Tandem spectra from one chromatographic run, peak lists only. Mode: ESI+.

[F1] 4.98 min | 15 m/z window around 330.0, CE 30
75.0267	32
93.0370	88
95.0162	6
95.0608	100
95.0857	5
96.0447	6
121.0397	50
127.1229	5
164.0818	18
182.0631	6
324.1380	5
325.2917	35
326.2937	9
330.1271	9

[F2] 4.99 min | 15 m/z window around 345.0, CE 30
75.0266	24
77.0423	29
79.0215	10
91.0579	32
93.0370	92
95.0858	10
105.0734	9
115.0326	100
141.0115	32
323.2774	11
329.3229	44
330.3252	13
341.2116	8
341.2864	9

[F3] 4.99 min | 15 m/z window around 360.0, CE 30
57.0707	13
67.0549	15
69.0707	17
75.0266	21
81.0705	19
93.0370	100
95.0861	25
107.0526	22
109.1015	16
115.0326	45
117.0287	14
141.0117	13
323.2772	16
339.2711	13

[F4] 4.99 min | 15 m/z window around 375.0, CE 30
55.0549	6
57.0706	8
69.0705	8
70.0657	6
72.0814	100
81.0703	10
91.0582	22
93.0371	20
95.0861	11
149.0233	9
266.9581	10
355.0691	7
372.2319	64
373.2362	20

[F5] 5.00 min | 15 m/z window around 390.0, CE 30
57.0708	28
69.0704	24
71.0862	22
81.0704	23
93.0370	20
149.0232	100
197.2008	33
267.0816	21
337.1100	30
339.1076	20
377.3520	25
383.1525	70
384.1551	21
385.1499	34

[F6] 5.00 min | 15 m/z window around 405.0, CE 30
58.0659	9
70.0658	22
72.0814	11
98.0843	14
100.0760	22
100.1124	44
143.1178	67
144.1218	4
171.1490	76
172.1526	8
246.0133	6
404.1554	100
405.1586	25

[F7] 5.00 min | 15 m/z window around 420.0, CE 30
57.0707	67
69.0706	19
71.0862	92
81.0705	14
83.0861	14
85.1017	69
93.0370	18
95.0859	18
109.1015	16
119.0856	78
127.1484	17
149.0233	100
171.1490	14
420.1491	54

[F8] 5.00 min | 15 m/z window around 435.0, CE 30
57.0707	12
58.0659	82
67.0550	10
69.0706	13
72.0813	31
81.0703	10
83.0860	11
86.0968	19
90.9770	15
93.0371	13
95.0859	14
98.9844	12
100.1123	100
109.1011	11

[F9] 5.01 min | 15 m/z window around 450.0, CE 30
98.0604	14
149.0235	17
154.0495	14
165.0908	51
215.1558	18
428.1337	100
429.1369	26
430.1519	15
445.1605	70
446.1634	19
447.1654	13
448.1627	35
449.1669	13
450.1573	15

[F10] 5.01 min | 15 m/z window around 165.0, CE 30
56.9430	32
72.9377	57
84.9602	27
90.9481	83
104.9636	100
107.0858	30
108.9585	31
109.0650	31
122.9740	90
123.0805	30
132.9585	64
150.9688	47
163.0389	47
163.1115	25

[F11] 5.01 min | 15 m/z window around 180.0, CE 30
51.9407	42
61.0114	36
79.0218	47
105.0338	39
119.9511	42
132.9588	62
134.9560	58
149.0233	36
150.9510	100
152.9665	62
159.0131	44
163.1479	35
163.9771	46
168.9616	57

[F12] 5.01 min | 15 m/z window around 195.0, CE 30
57.0706	27
69.0706	10
74.0970	23
81.0704	11
83.0860	10
89.0602	10
93.0703	9
95.0859	14
107.0858	9
121.1014	10
135.0439	14
191.1428	100
192.1466	14
194.1172	24

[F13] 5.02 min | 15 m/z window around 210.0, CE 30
57.0706	26
69.0705	13
81.0704	13
95.0495	12
95.0858	16
107.0858	11
109.1015	12
141.0003	19
149.0232	54
150.9509	12
158.0268	15
191.1427	100
192.1462	15
202.9636	31

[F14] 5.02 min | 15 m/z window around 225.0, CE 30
57.0706	24
58.0659	11
84.9602	11
93.0703	25
95.0496	15
95.0859	14
121.0649	10
141.0002	15
165.0546	15
219.0469	10
223.0756	100
224.0796	16
224.1279	38
225.0427	31

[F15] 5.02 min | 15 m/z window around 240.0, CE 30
57.0706	24
58.0659	45
69.0705	13
72.9378	13
81.0704	21
95.0859	16
109.1014	11
123.1169	17
208.8831	27
218.8684	15
224.8979	15
226.8933	100
235.1686	19
236.8781	12

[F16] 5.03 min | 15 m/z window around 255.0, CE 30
51.9408	73
57.0706	100
67.0549	43
69.0706	52
71.0861	41
81.0705	73
83.0860	46
90.9483	42
93.0370	53
95.0859	100
98.9845	35
109.1014	67
209.1171	41
218.8683	67

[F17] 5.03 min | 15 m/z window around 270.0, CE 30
51.9408	60
57.0706	88
67.0549	33
69.0705	50
71.0862	45
81.0704	48
83.0860	40
88.0762	44
93.0370	36
95.0860	64
109.1014	39
218.8682	100
219.8727	34
236.8779	31

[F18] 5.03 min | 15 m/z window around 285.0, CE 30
57.0707	16
69.0705	14
81.0704	20
83.0861	14
95.0859	22
109.1014	13
149.0231	13
218.8684	18
226.8933	12
239.0701	100
240.0732	17
281.1169	37
283.2631	16
285.1593	14

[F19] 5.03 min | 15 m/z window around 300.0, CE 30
57.0707	59
67.0549	42
69.0706	42
81.0704	64
83.0860	35
91.0540	36
93.0372	61
95.0860	58
109.1015	46
218.8686	76
226.8943	33
295.1814	97
299.0620	100
300.0619	29

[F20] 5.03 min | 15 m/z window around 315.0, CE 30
57.0707	7
58.0659	36
77.0423	5
86.0969	100
87.1003	6
91.0582	5
93.0370	14
95.0859	5
167.0854	20
209.1172	10
237.1120	9
308.2005	31
309.2037	11
315.1617	28

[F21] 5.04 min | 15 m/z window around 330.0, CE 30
75.0266	33
93.0370	100
94.0358	5
95.0163	7
95.0339	5
95.0608	99
96.0640	6
121.0397	50
127.1228	5
164.0817	22
182.0636	8
325.2917	41
326.2945	12
330.1261	10

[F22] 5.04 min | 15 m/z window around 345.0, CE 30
61.0111	9
69.0705	9
75.0266	27
77.0423	28
79.0215	9
81.0703	9
91.0578	34
93.0370	100
105.0734	11
115.0326	93
141.0114	32
323.2762	15
329.3228	44
330.3257	12

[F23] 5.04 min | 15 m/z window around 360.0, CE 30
57.0707	13
67.0549	16
69.0705	19
75.0267	25
81.0705	18
90.9772	14
93.0370	100
93.0703	11
95.0860	23
107.0526	21
109.1015	17
115.0326	36
141.0115	12
323.2766	21

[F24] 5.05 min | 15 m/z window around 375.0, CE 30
57.0705	9
69.0704	7
70.0657	7
72.0814	100
75.0265	7
81.0703	9
91.0581	17
93.0370	23
95.0858	11
109.1014	10
226.8929	7
355.0685	11
372.2316	68
373.2346	20

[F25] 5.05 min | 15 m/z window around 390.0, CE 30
57.0707	31
69.0706	30
81.0704	22
93.0370	31
95.0858	23
107.0858	20
149.0233	100
197.2013	43
337.1100	40
339.1074	25
377.3520	25
383.1521	83
384.1555	30
385.1489	58

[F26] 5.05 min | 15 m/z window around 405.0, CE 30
58.0659	12
70.0658	22
72.0813	9
98.0842	14
98.0968	5
100.0760	23
100.1124	44
143.1177	72
144.1215	5
171.1490	86
172.1524	8
246.0133	7
404.1552	100
405.1581	26

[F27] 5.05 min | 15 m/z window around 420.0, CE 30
57.0707	47
69.0706	18
71.0862	88
81.0704	16
85.1017	53
93.0370	22
95.0858	15
119.0855	82
121.0287	15
123.1172	13
127.1483	18
143.1178	18
149.0233	100
420.1512	48

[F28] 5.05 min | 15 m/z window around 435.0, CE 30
57.0706	22
58.0659	67
69.0705	19
72.0815	29
81.0704	21
86.0969	18
90.9772	49
95.0860	24
98.9846	23
100.1124	100
109.1014	18
123.0803	19
158.9637	18
432.3130	16

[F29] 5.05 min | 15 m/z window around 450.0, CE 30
98.0605	17
149.0231	15
150.0671	12
154.0493	15
165.0909	40
169.1142	12
215.1562	14
428.1337	100
429.1366	27
430.1480	14
445.1601	74
446.1625	20
448.1625	29
450.1595	15

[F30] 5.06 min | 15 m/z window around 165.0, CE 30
56.9430	32
72.9378	58
81.0704	30
89.0714	29
90.9482	92
104.9636	99
107.0858	34
108.9585	37
109.0651	38
122.9740	100
123.0805	30
132.9586	77
150.9688	52
163.0389	50

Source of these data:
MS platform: Thermo Q Exactive Orbitrap
Sample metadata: method: positive ion mode, C18 reversed phase; material: small molecule standard mixes; run type: standard; pulldowngroup: standards; sample source: standards (STD); chromatography: Reversed phase; Thermo Hypersil GOLD aQ C18 (100 x 2.1mm,1.9um)
Dataset: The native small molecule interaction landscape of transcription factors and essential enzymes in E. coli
